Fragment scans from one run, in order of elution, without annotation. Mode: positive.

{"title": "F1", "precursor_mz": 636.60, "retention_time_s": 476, "peaks": {"636.59": 100,"283.26": 72,"309.28": 40,"284.27": 11,"339.29": 7,"634.53": 7,"311.30": 6,"380.25": 5,"620.63": 5,"633.47": 5,"121.10": 5,"310.28": 4,"265.27": 4,"288.78": 4,"125.10": 4,"175.15": 4,"310.24": 4,"634.46": 4,"123.12": 3,"212.92": 3,"255.21": 3,"354.34": 3}}

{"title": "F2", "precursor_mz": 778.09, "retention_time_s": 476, "peaks": {"693.99": 100,"694.99": 28,"736.04": 22,"255.23": 15,"243.94": 13,"339.93": 12,"135.12": 11,"561.97": 11,"449.95": 9,"579.99": 8,"175.99": 8,"246.92": 8,"429.95": 8,"100.12": 7,"182.97": 7,"215.15": 7,"737.05": 7,"655.56": 6,"269.26": 6,"297.94": 6,"775.57": 6,"123.12": 6}}

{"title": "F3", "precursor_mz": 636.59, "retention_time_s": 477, "peaks": {"636.59": 100,"283.26": 65,"309.28": 63,"284.27": 15,"310.28": 12,"157.10": 7,"620.61": 7,"620.64": 6,"311.31": 6,"264.27": 5,"634.46": 5,"548.23": 5,"282.32": 4,"81.07": 4,"312.31": 4,"152.05": 4,"161.13": 3,"285.29": 3,"354.37": 3,"633.48": 3,"383.42": 3,"395.41": 3}}

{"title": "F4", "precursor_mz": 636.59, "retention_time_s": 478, "peaks": {"636.59": 100,"283.27": 77,"309.28": 74,"284.27": 21,"633.47": 14,"310.29": 10,"311.29": 10,"634.47": 6,"284.30": 5,"339.28": 5,"146.10": 5,"278.30": 4,"452.12": 4,"312.30": 4,"309.23": 4,"171.12": 4,"265.28": 4,"165.07": 3,"247.24": 3,"634.63": 3,"81.07": 3,"99.04": 3}}

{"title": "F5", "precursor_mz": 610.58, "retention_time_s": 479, "peaks": {"610.58": 100,"283.26": 99,"284.27": 20,"311.30": 14,"255.23": 6,"610.47": 5,"81.07": 4,"97.11": 4,"151.15": 3,"237.24": 3,"116.61": 3,"189.12": 3,"572.59": 3,"594.56": 3,"257.27": 3,"608.53": 3,"221.15": 3,"589.56": 3,"149.13": 3,"276.26": 3,"288.29": 3,"299.31": 3}}

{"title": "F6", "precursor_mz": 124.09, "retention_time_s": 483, "peaks": {"124.09": 100,"123.09": 15,"123.96": 12,"124.03": 4}}

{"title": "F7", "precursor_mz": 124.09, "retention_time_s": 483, "peaks": {"124.09": 100,"123.09": 12}}

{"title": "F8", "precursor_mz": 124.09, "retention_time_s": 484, "peaks": {"124.09": 100,"107.06": 10,"106.91": 9,"124.13": 3}}

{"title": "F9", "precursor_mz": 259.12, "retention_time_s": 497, "peaks": {"259.12": 100,"257.27": 12,"259.28": 12,"172.10": 7}}

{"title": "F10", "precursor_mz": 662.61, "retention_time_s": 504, "peaks": {"309.28": 100,"662.61": 90,"310.28": 17,"439.21": 11,"327.07": 10,"495.27": 10,"383.15": 10,"440.20": 7,"147.12": 7,"496.26": 7,"251.05": 7,"83.09": 6,"662.53": 5,"607.39": 5,"311.29": 4,"307.11": 4,"561.31": 4,"75.61": 3,"81.07": 3,"608.41": 3,"112.12": 3,"135.13": 3}}

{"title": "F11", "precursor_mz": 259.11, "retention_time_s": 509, "peaks": {"259.12": 100,"91.05": 15,"230.25": 10,"200.86": 9,"191.42": 8}}

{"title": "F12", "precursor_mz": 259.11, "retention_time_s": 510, "peaks": {"259.11": 100,"146.96": 11,"149.11": 9,"201.13": 7,"145.10": 5}}

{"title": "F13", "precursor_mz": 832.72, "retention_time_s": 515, "peaks": {"832.72": 100,"311.29": 24,"283.26": 10,"309.28": 7,"808.00": 6,"87.05": 6,"175.13": 5,"312.30": 4,"830.69": 3,"310.28": 3,"117.09": 2,"185.13": 2,"173.16": 2,"832.52": 2,"285.28": 2,"809.02": 2,"291.21": 1,"317.94": 1,"829.55": 1,"829.63": 1,"166.69": 1,"296.07": 1}}

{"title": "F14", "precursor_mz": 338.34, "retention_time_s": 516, "peaks": {"338.34": 100,"321.32": 21,"83.09": 20,"111.12": 12,"135.12": 10,"100.08": 9,"322.31": 9,"93.07": 9,"95.08": 8,"282.27": 8,"143.12": 7,"123.12": 7,"97.10": 7,"121.10": 7,"304.31": 6,"97.06": 6,"128.11": 6,"142.12": 6,"226.22": 6,"125.13": 6,"153.13": 6,"180.09": 6}}

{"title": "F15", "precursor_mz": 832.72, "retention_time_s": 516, "peaks": {"832.72": 100,"311.29": 26,"283.26": 18,"117.09": 8,"309.28": 7,"87.04": 5,"115.08": 4,"312.30": 4,"830.69": 4,"808.00": 3,"829.61": 2,"284.27": 2,"310.28": 2,"115.11": 2,"828.61": 1,"204.16": 1,"85.10": 1,"299.13": 1,"420.25": 1,"313.30": 1,"550.25": 1,"248.91": 1}}

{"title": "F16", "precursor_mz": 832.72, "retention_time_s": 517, "peaks": {"832.72": 100,"311.30": 18,"283.26": 15,"309.28": 5,"830.70": 5,"175.13": 5,"312.30": 3,"117.09": 3,"807.99": 3,"829.61": 2,"284.27": 2,"830.66": 2,"830.55": 1,"234.18": 1,"832.33": 1,"661.52": 1,"87.04": 1,"157.13": 1,"115.08": 1,"174.65": 1,"312.21": 1,"266.29": 1}}

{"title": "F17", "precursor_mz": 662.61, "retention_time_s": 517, "peaks": {"309.28": 100,"662.61": 70,"310.28": 21,"662.51": 6,"163.15": 5,"310.24": 5,"439.21": 4,"264.26": 4,"311.28": 4,"382.35": 3,"109.11": 3,"659.46": 3,"440.21": 3,"107.09": 3,"660.56": 3,"495.29": 2,"157.10": 2,"647.66": 2,"307.11": 2,"110.25": 2,"121.11": 2,"99.08": 2}}

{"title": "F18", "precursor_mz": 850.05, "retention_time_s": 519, "peaks": {"808.00": 100,"311.29": 72,"283.26": 65,"312.30": 20,"809.00": 19,"245.94": 16,"675.98": 12,"284.27": 10,"850.05": 9,"297.28": 7,"117.09": 6,"243.94": 5,"246.92": 5,"543.96": 4,"248.92": 3,"313.30": 3,"563.97": 3,"175.13": 3,"212.92": 3,"175.99": 3,"285.27": 3,"298.29": 3}}

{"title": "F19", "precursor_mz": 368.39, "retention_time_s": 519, "peaks": {"368.39": 100,"88.07": 12,"83.09": 6,"102.09": 5,"368.32": 4,"86.10": 3,"162.13": 3,"191.14": 3,"366.31": 3,"324.35": 3,"87.04": 2,"133.10": 2,"285.00": 2,"97.06": 2,"198.77": 2}}

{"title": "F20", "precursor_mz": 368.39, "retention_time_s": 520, "peaks": {"368.39": 100,"147.13": 8,"97.07": 7,"117.07": 7,"184.11": 6,"94.07": 6,"179.18": 5,"225.12": 4,"368.33": 4,"368.44": 4,"215.14": 3,"253.88": 2}}

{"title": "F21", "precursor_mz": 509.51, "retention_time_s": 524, "peaks": {"254.25": 100,"282.28": 85,"189.09": 65,"509.50": 60,"245.15": 49,"253.26": 39,"281.29": 35,"271.28": 32,"299.31": 31,"283.28": 17,"226.22": 14,"243.24": 13,"272.28": 12,"300.31": 12,"170.07": 10,"255.26": 9,"506.43": 9,"227.21": 8,"311.31": 8,"480.41": 8,"111.12": 7,"89.06": 7}}

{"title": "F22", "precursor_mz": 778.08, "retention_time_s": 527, "peaks": {"693.99": 100,"117.09": 39,"736.03": 20,"243.95": 15,"449.96": 14,"561.97": 14,"312.30": 13,"87.04": 12,"175.14": 12,"311.30": 12,"99.08": 11,"317.94": 10,"241.95": 10,"233.98": 10,"579.97": 9,"695.00": 9,"175.99": 9,"115.11": 9,"283.26": 7,"186.12": 7,"429.95": 7,"101.09": 7}}

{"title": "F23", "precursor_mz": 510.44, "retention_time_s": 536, "peaks": {"189.09": 100,"510.44": 46,"245.15": 32,"190.09": 12,"244.15": 9,"133.10": 7,"282.29": 7,"188.08": 7,"246.16": 5,"149.10": 5,"161.10": 5,"161.06": 5,"145.06": 5,"255.26": 5,"508.51": 5,"160.09": 4,"283.27": 4,"507.79": 4,"187.12": 4,"256.26": 4,"215.08": 3,"159.08": 3}}

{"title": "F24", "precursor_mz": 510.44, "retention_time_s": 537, "peaks": {"189.09": 100,"510.44": 81,"245.15": 67,"282.28": 13,"190.09": 12,"161.10": 11,"229.13": 10,"201.13": 7,"83.09": 6,"244.15": 6,"265.26": 6,"256.26": 6,"507.54": 6,"173.06": 6,"175.11": 5,"246.16": 5,"201.09": 5,"507.46": 5,"159.32": 4,"244.27": 4,"283.18": 4,"175.08": 4}}

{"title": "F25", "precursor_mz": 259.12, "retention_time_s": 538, "peaks": {"259.11": 100,"169.12": 9,"147.12": 8,"190.05": 8,"201.02": 7,"121.10": 5,"127.57": 5,"126.92": 5,"126.25": 3,"127.77": 3,"257.28": 3}}

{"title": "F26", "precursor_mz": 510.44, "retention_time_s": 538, "peaks": {"189.09": 100,"510.44": 68,"245.15": 44,"254.26": 9,"190.09": 8,"507.46": 8,"188.08": 8,"244.15": 7,"203.11": 7,"149.10": 7,"256.27": 7,"175.11": 6,"125.13": 5,"508.48": 5,"274.27": 4,"284.26": 4,"229.11": 4,"146.07": 3,"510.23": 3,"510.51": 3,"162.10": 3,"285.19": 3}}

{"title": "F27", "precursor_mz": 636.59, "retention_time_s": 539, "peaks": {"636.59": 100,"283.26": 43,"309.28": 33,"264.27": 10,"284.27": 10,"310.28": 7,"618.62": 5,"620.60": 3,"311.30": 3,"602.59": 3,"250.26": 2,"265.27": 2,"619.63": 2,"616.60": 1,"268.30": 1,"252.27": 1,"281.25": 1,"81.07": 1,"590.58": 1,"282.28": 1,"356.35": 1,"97.10": 1}}

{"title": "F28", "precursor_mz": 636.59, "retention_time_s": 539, "peaks": {"636.59": 100,"283.26": 41,"309.28": 36,"264.27": 13,"284.27": 8,"310.28": 7,"618.62": 5,"311.29": 4,"265.27": 3,"619.62": 3,"250.25": 3,"281.25": 2,"620.61": 2,"602.59": 2,"252.27": 2,"268.30": 2,"600.61": 2,"97.10": 1,"282.28": 1,"621.61": 1,"601.61": 1,"616.60": 1}}

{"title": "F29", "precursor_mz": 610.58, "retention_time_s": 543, "peaks": {"610.58": 100,"283.26": 90,"284.27": 16,"311.29": 11,"255.23": 6,"250.25": 5,"607.54": 5,"85.10": 4,"95.09": 4,"591.59": 4,"608.53": 4,"268.30": 4,"310.31": 3,"590.59": 3,"256.23": 3,"312.29": 2,"610.43": 2,"205.97": 2,"238.25": 2,"285.26": 2,"608.64": 2,"124.09": 2}}

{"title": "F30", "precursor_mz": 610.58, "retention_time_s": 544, "peaks": {"283.26": 100,"610.58": 85,"284.27": 14,"255.23": 9,"590.58": 5,"268.30": 5,"236.24": 4,"311.29": 4,"607.52": 3,"79.05": 2,"282.28": 2,"372.36": 2,"340.02": 2,"591.58": 2,"607.64": 2,"189.15": 2,"147.12": 2}}

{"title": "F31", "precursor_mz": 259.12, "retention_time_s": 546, "peaks": {"259.12": 100,"126.05": 13,"218.02": 9,"133.10": 8}}

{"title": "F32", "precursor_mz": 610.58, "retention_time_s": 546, "peaks": {"283.26": 100,"610.58": 68,"284.26": 18,"236.24": 15,"255.23": 11,"250.25": 8,"590.58": 8,"311.29": 6,"264.26": 5,"268.30": 5,"285.27": 4,"237.24": 4,"251.26": 3,"610.49": 3,"93.07": 3,"254.25": 2,"292.30": 2,"143.09": 2,"573.59": 2,"282.28": 2,"135.12": 2,"87.04": 2}}

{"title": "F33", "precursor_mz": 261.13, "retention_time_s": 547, "peaks": {"261.13": 100,"259.12": 17,"133.10": 14,"197.11": 13,"259.00": 8,"201.13": 7,"261.49": 6}}

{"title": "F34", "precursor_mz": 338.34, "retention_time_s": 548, "peaks": {"338.34": 100,"321.32": 32,"135.12": 18,"240.23": 14,"184.17": 13,"303.31": 13,"156.14": 13,"95.08": 13,"128.11": 12,"125.13": 12,"282.28": 12,"123.12": 11,"137.13": 10,"225.23": 10,"153.12": 9,"157.14": 8,"139.11": 8,"219.21": 7,"153.16": 7,"201.05": 7,"109.10": 7,"320.30": 6}}

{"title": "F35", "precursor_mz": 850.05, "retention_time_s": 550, "peaks": {"808.00": 100,"809.00": 17,"675.98": 16,"563.97": 8,"850.04": 7,"245.93": 7,"246.92": 5,"655.97": 5,"523.95": 5,"212.91": 4,"319.93": 4,"266.93": 4,"391.94": 4,"694.00": 3,"117.09": 3,"583.97": 3,"228.91": 3,"849.70": 3,"210.91": 3,"325.31": 3,"250.91": 3,"471.97": 2}}

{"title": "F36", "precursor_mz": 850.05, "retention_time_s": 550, "peaks": {"808.00": 100,"675.98": 13,"245.94": 11,"809.00": 10,"850.05": 6,"543.96": 5,"655.97": 4,"175.99": 4,"266.92": 4,"695.98": 4,"155.99": 4,"243.94": 4,"411.94": 4,"246.92": 3,"563.97": 3,"359.95": 3,"87.04": 3,"810.00": 3,"164.96": 3,"182.97": 3,"183.95": 3,"693.98": 2}}

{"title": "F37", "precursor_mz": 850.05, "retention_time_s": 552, "peaks": {"808.00": 100,"809.00": 21,"245.94": 19,"675.98": 17,"850.06": 10,"246.92": 8,"185.95": 7,"247.92": 6,"655.97": 6,"232.92": 6,"694.00": 4,"460.99": 4,"319.93": 4,"676.99": 4,"236.96": 4,"451.95": 3,"183.95": 3,"238.96": 3,"95.08": 3,"227.92": 3,"312.30": 3,"167.94": 3}}

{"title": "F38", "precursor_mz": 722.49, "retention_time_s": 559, "peaks": {"663.45": 100,"495.27": 64,"439.20": 47,"327.07": 37,"607.39": 30,"664.45": 30,"551.33": 23,"383.14": 21,"440.21": 15,"496.27": 11,"251.05": 11,"307.10": 9,"363.17": 9,"686.45": 8,"328.08": 7,"719.49": 6,"384.15": 6,"685.44": 6,"608.39": 5,"335.87": 4,"552.33": 4,"590.01": 3}}

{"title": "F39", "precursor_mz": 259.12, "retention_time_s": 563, "peaks": {"259.11": 100,"198.19": 12,"155.15": 10,"241.21": 10,"90.98": 8,"136.12": 6}}

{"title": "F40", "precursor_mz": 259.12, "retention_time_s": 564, "peaks": {"259.12": 100,"241.19": 11,"259.01": 8,"257.28": 5}}

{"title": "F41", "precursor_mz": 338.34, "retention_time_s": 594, "peaks": {"338.34": 100,"114.09": 30,"163.15": 21,"321.32": 20,"83.08": 19,"240.23": 18,"100.07": 18,"208.08": 18,"111.09": 17,"182.32": 15,"156.13": 13,"165.16": 13,"303.31": 13,"268.27": 12,"254.25": 12,"121.10": 11,"196.17": 11,"184.90": 9,"119.06": 8,"183.84": 6}}

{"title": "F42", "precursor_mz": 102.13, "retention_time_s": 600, "peaks": {"102.13": 100,"93.06": 22,"81.06": 8}}

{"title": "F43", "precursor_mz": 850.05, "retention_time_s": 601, "peaks": {"808.00": 100,"809.00": 18,"850.05": 13,"675.98": 8,"655.98": 7,"245.94": 5,"563.96": 5,"248.92": 5,"175.13": 5,"246.92": 4,"319.94": 4,"695.98": 4,"359.94": 3,"810.02": 3,"317.94": 3,"185.95": 3,"523.96": 3,"247.94": 2,"243.94": 2,"117.09": 2,"543.96": 2,"693.98": 2}}

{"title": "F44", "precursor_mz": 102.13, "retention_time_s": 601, "peaks": {"102.13": 100,"101.07": 32,"102.09": 17,"102.05": 7,"101.95": 5,"102.28": 3,"102.22": 3}}

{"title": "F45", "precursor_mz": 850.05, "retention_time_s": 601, "peaks": {"808.00": 100,"809.00": 19,"675.98": 15,"245.94": 13,"850.05": 11,"563.97": 8,"655.97": 4,"543.96": 4,"246.92": 4,"299.26": 4,"583.98": 4,"175.99": 4,"693.98": 4,"299.93": 3,"319.93": 3,"810.01": 3,"244.92": 3,"266.93": 3,"236.96": 3,"677.00": 2,"243.94": 2,"584.98": 2}}

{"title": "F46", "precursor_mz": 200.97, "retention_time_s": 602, "peaks": {"200.97": 100,"132.96": 57,"177.96": 40,"155.97": 32,"156.97": 27,"193.01": 22,"114.95": 20,"115.95": 13,"201.17": 10,"129.95": 10,"201.08": 10,"131.94": 10,"183.96": 9,"175.99": 9,"157.98": 8,"160.94": 8,"185.08": 6,"201.14": 6,"102.95": 6,"156.46": 5,"182.96": 4}}

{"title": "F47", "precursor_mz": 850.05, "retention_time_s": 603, "peaks": {"808.00": 100,"809.00": 21,"850.05": 15,"245.94": 13,"675.98": 9,"299.26": 5,"313.27": 5,"319.93": 4,"431.95": 4,"695.99": 4,"317.93": 4,"236.96": 4,"563.97": 3,"297.24": 3,"283.26": 3,"215.97": 3,"285.24": 3,"265.02": 2,"583.97": 2,"243.94": 2,"300.26": 2,"359.94": 2}}

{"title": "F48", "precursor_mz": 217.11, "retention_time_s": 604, "peaks": {"217.10": 100,"137.11": 7,"133.10": 7,"127.97": 7,"201.12": 6}}

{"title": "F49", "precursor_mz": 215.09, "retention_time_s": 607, "peaks": {"215.09": 100,"144.08": 10,"117.07": 9,"187.13": 9,"175.09": 9,"126.97": 8,"130.11": 6,"198.11": 5}}

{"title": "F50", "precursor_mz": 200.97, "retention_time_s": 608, "peaks": {"200.97": 100,"156.98": 45,"155.97": 39,"177.96": 30,"132.96": 24,"201.07": 13,"201.11": 12,"178.96": 10,"127.98": 8,"182.96": 8,"130.94": 6,"174.99": 6,"193.00": 5,"137.96": 4,"159.95": 4,"187.96": 4,"102.09": 4,"122.07": 4,"153.96": 4,"97.95": 4,"146.91": 4,"178.99": 4}}

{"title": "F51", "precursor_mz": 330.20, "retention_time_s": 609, "peaks": {"207.12": 100,"124.09": 98,"165.11": 96,"148.09": 21,"276.87": 20,"166.10": 19,"308.91": 19,"216.87": 16,"192.65": 14,"330.21": 14,"167.02": 13,"252.03": 12,"102.00": 10,"302.40": 9,"193.08": 9,"212.88": 9,"287.97": 9,"242.91": 8,"270.16": 7,"254.91": 7,"266.92": 7,"232.13": 6}}

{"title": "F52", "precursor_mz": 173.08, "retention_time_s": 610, "peaks": {"173.08": 100,"126.97": 15,"94.94": 11,"94.90": 10,"173.11": 8,"162.00": 7,"130.96": 7,"172.98": 6,"132.96": 5,"96.58": 5,"113.94": 3}}

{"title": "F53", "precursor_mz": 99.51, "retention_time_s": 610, "peaks": {"97.01": 100,"99.51": 29,"88.00": 28,"87.01": 13,"92.95": 11,"96.01": 8,"97.51": 8,"79.00": 6,"88.50": 6,"96.87": 5,"97.16": 5,"98.01": 5,"97.10": 2}}

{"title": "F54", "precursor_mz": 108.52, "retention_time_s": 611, "peaks": {"108.52": 100,"106.02": 47,"95.51": 35,"99.51": 26,"97.01": 26,"88.00": 17,"85.01": 15,"98.01": 12,"108.58": 8,"96.51": 7,"100.51": 7,"86.51": 6,"100.65": 6,"97.51": 6,"107.01": 6,"89.19": 6,"106.52": 5,"94.96": 4,"98.95": 2,"86.01": 2,"98.51": 2}}

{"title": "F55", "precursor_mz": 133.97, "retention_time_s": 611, "peaks": {"115.96": 100,"133.98": 85,"74.94": 34,"110.52": 23,"92.95": 21,"109.52": 15,"122.97": 12,"119.97": 8,"96.93": 7,"108.01": 7,"89.50": 7,"110.96": 6,"123.96": 6,"101.01": 6,"106.07": 6,"133.93": 5,"101.39": 4,"120.96": 4,"126.07": 4,"101.74": 4,"101.64": 4,"125.96": 4}}

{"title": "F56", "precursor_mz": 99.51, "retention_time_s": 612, "peaks": {"97.01": 100,"99.51": 25,"88.00": 11,"87.01": 8,"98.01": 8,"96.01": 5,"74.94": 2}}

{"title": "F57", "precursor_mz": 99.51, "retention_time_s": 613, "peaks": {"97.01": 100,"99.51": 18,"88.00": 17,"98.01": 15,"87.01": 14,"96.01": 8,"97.51": 7,"74.94": 3,"89.00": 2,"90.51": 2}}

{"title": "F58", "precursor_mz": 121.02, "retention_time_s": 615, "peaks": {"108.52": 100,"120.97": 33,"118.97": 30,"117.52": 27,"99.51": 18,"78.93": 13,"98.51": 10,"90.29": 10,"96.94": 9,"117.96": 9,"109.02": 8,"105.78": 8,"97.95": 7,"76.52": 6,"106.96": 5,"114.98": 5,"80.93": 4,"114.95": 4,"110.32": 3,"118.52": 3,"95.95": 3}}

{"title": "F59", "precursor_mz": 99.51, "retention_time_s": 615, "peaks": {"97.01": 100,"96.01": 94,"87.00": 72,"99.51": 40,"88.00": 13,"98.01": 11,"88.02": 6,"97.51": 4,"74.94": 4,"87.50": 4,"78.00": 3,"90.95": 3,"99.53": 3,"97.11": 2}}

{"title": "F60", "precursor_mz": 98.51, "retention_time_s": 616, "peaks": {"96.01": 100,"87.00": 82,"98.51": 57,"97.01": 27,"95.51": 23,"86.51": 12,"78.00": 11,"86.01": 10,"95.01": 9,"88.02": 8,"96.51": 6,"90.95": 5,"87.04": 4,"86.66": 4,"98.87": 3,"83.52": 3,"75.95": 3,"79.00": 2,"87.50": 2,"90.51": 2}}

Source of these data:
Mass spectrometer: maXis
Method: RP C18 LC-MS/MS positive, maXis qTOF
Run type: blank
Study: AMG 500 antibiotics 09222016
